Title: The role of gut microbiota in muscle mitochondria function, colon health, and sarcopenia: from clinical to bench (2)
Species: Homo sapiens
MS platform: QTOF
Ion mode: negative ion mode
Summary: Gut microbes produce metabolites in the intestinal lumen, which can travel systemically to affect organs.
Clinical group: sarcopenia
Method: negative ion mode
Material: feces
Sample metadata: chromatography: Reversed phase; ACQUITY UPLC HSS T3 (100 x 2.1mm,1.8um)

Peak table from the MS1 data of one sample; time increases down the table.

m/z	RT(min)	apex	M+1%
228.037	0.77	8.7e2	-
170.044	0.77	7.2e2	-
258.984	0.77	4.6e2	-
266.003	0.78	9.5e2	-
314.905	0.78	8.8e2	-
298.931	0.78	7.7e2	-
206.010	0.78	6.6e2	-
348.007	0.78	6.0e2	-
218.040	0.78	5.8e2	-
250.031	0.78	5.5e2	-
159.966	0.78	5.4e2	-
281.977	0.78	5.1e2	-
363.981	0.78	4.1e2	-
576.958	0.79	9.2e2	-
560.984	0.79	8.7e2	-
658.961	0.79	6.8e2	-
412.882	0.79	5.3e2	-
227.066	0.79	3.2e2	-
447.033	0.79	7.9e2	-
149.102	0.80	5.6e2	-
198.075	0.80	5.2e2	-
300.049	0.80	5.1e2	-
326.169	0.80	3.2e2	-
131.082	0.81	7.8e2	-
244.166	0.81	7.8e2	-
223.138	0.81	7.3e2	-
132.067	0.81	7.3e2	-
100.041	0.82	9.0e2	-
179.057	0.82	7.9e2	-
318.130	0.82	6.0e2	-
149.046	0.82	5.4e2	-
172.008	0.82	4.9e2	-
142.051	0.82	4.7e2	-
341.108	0.82	4.4e2	-
200.056	0.83	8.5e2	-
195.051	0.83	5.7e2	-
84.046	0.83	5.1e2	-
156.067	0.83	5.1e2	-
217.119	0.83	4.9e2	-
112.041	0.83	4.1e2	-
